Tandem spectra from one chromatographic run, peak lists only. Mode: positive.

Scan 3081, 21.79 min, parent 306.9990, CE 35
265.8471[1000]

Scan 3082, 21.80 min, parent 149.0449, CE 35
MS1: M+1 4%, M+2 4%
133.0570[1000]

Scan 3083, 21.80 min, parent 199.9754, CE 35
158.9385[1000]
74.0574[96]
100.0593[31]

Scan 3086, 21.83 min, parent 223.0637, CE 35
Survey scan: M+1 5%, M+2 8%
207.0917[1000]
208.1491[187]
209.0576[113]
183.0614[98]

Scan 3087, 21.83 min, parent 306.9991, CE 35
265.9912[1000]
289.0320[31]

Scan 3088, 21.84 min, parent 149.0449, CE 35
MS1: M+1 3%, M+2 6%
133.0898[1000]

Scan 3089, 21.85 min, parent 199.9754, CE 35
158.9505[1000]
74.0693[65]

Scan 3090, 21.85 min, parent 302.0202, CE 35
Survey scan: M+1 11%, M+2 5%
260.9708[1000]
278.7643[313]
260.3273[131]

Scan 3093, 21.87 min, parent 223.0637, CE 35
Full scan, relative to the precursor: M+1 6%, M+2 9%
207.0906[1000]
209.0704[107]

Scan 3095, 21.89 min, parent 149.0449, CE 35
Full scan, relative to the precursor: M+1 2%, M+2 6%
133.0996[1000]

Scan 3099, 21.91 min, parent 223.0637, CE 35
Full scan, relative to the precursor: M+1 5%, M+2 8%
207.0312[1000]
209.1143[108]

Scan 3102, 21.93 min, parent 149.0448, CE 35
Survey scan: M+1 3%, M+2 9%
133.0505[1000]

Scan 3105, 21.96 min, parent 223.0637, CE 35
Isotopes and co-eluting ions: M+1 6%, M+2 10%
207.0612[1000]
209.0493[125]

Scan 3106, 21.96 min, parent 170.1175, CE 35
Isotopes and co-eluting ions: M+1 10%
152.0963[1000]
153.1688[535]
135.0967[347]
107.1251[60]

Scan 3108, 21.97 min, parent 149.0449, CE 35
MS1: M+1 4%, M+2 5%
133.0298[1000]
121.1341[32]

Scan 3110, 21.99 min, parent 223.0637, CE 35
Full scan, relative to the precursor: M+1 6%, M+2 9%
207.0976[1000]
208.1088[195]
183.0553[108]
209.0471[93]

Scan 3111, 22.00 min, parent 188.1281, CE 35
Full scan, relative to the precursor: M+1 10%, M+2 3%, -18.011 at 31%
170.1598[1000]
147.0254[39]

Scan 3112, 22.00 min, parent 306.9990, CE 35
265.8504[1000]
283.7274[79]

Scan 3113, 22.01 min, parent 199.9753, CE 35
159.0217[1000]
74.0992[68]

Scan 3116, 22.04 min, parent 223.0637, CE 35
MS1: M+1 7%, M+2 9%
207.0776[1000]
208.0782[202]
209.0631[117]
182.9462[95]

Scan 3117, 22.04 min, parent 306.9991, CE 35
265.8538[1000]
289.0021[32]

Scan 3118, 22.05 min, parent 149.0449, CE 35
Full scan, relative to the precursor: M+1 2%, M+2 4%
133.0283[1000]

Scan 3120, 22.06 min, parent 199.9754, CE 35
158.9783[1000]
74.1286[72]

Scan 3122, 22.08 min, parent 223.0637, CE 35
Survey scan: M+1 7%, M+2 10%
207.0992[1000]
208.1783[185]
209.0975[108]
182.9587[95]

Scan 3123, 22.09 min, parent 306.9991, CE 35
265.9998[1000]
283.6961[53]

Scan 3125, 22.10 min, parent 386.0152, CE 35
370.9794[1000]
367.7440[740]
350.0290[678]
353.0088[661]
354.9805[496]
369.1036[291]
339.0143[229]
370.2204[228]
338.0645[108]
323.1403[73]
352.4047[69]
372.3073[60]
341.0657[56]

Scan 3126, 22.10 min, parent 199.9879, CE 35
158.9484[1000]

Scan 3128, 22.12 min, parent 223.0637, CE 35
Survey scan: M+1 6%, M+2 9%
207.1236[1000]
208.0918[186]
209.0416[113]
182.9451[96]

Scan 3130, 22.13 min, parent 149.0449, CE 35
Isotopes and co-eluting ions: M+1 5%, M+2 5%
133.0719[1000]

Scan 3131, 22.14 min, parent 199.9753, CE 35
158.9638[1000]
74.0874[71]
100.1756[34]
176.8016[33]

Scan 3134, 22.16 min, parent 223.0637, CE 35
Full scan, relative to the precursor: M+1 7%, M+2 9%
207.0609[1000]
208.0708[198]
209.0529[115]
182.9661[95]

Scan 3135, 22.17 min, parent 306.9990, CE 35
265.8943[1000]

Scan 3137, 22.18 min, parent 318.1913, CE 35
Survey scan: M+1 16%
299.8871[1000]
276.9792[689]
255.0798[542]
301.0475[368]
237.1872[254]
273.0785[181]
295.0779[179]
273.9111[179]
302.8940[176]
272.2380[166]
215.0257[119]
270.0847[117]
212.2072[97]
290.3439[79]

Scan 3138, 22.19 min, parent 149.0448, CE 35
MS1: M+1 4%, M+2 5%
133.0698[1000]

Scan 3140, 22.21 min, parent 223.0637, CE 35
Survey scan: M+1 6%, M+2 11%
207.0387[1000]
208.0857[209]
209.1322[114]
182.9846[95]

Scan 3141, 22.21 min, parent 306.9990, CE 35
265.9779[1000]

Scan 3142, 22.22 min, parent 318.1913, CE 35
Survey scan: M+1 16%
277.0137[1000]
300.0819[937]
255.0486[819]
273.1303[547]
302.9487[256]
274.8684[135]
306.9324[120]
301.0086[94]
289.7948[92]
294.9752[89]
237.1706[84]
214.8040[79]
280.1137[77]
284.3091[63]

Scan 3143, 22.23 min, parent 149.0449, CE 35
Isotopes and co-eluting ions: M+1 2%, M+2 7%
133.0682[1000]
121.0839[33]

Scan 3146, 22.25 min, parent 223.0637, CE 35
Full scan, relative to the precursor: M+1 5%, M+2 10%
207.1133[1000]
208.1297[182]
209.0695[100]
183.0760[81]

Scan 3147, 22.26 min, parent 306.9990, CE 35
265.9713[1000]

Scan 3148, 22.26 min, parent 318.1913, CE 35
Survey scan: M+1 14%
277.0601[1000]
300.1328[566]
255.1561[500]
272.9151[492]
301.0873[222]
294.9916[146]
303.0386[131]
246.1057[126]
279.9667[101]
288.3347[92]
262.2186[89]
302.0854[89]
141.0999[87]
278.1078[74]

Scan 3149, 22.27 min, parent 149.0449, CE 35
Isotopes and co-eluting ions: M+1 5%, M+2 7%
133.0220[1000]

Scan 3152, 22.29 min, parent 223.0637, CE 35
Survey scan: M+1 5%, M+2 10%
207.1236[1000]
208.0714[187]
209.0605[113]
182.9496[88]

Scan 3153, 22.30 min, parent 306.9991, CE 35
265.9276[1000]

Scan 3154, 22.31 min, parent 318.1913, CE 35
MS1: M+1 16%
277.0322[1000]
255.2164[683]
300.0421[676]
273.2387[567]
301.1700[440]
302.9131[188]
283.0928[181]
275.7898[115]
229.2605[95]
281.1621[76]
286.9138[68]
274.3416[67]
140.9697[67]
277.9001[61]

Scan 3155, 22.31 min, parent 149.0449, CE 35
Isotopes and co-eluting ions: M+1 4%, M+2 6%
133.0801[1000]

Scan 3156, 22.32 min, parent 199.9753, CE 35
158.9486[1000]

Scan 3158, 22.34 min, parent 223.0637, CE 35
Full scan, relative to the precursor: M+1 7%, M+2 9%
207.0811[1000]
208.1416[210]
209.0652[99]
183.0329[94]

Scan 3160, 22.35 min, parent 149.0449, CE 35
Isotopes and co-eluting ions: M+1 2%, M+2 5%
133.0433[1000]

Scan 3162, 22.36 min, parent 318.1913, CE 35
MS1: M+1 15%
276.9212[1000]
299.9739[749]
255.2622[508]
273.0687[404]
301.1830[302]
302.0757[194]
274.2471[130]
236.8624[121]
282.7303[109]
303.1164[106]
272.2233[103]
198.1666[81]
123.0215[67]
244.9091[53]

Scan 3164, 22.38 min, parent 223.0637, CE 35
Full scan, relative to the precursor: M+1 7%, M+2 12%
207.0514[1000]
208.0865[209]
209.0553[113]
183.0791[105]

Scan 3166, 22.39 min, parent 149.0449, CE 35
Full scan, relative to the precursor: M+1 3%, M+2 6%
133.0164[1000]

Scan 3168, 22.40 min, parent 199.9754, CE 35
158.9893[1000]

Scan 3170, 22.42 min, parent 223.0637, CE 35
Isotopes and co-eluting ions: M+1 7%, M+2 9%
207.0978[1000]
208.0743[185]
183.0928[119]
209.0779[105]

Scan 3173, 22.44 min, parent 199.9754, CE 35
158.9778[1000]
74.0663[92]

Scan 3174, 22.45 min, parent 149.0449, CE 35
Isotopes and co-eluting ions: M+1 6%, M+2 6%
133.0367[1000]

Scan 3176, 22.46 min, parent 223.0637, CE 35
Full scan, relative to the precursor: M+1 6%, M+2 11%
207.1234[1000]
208.1003[182]
209.0399[126]
182.9078[110]

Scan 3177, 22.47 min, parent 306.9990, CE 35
265.8909[1000]

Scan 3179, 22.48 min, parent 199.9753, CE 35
158.9701[1000]
74.0738[67]
176.9363[37]
100.0940[35]

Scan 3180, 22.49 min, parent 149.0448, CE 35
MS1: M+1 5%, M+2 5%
133.0449[1000]
121.0705[33]

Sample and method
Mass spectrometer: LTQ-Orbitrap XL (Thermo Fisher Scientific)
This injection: blank or medium control
Project: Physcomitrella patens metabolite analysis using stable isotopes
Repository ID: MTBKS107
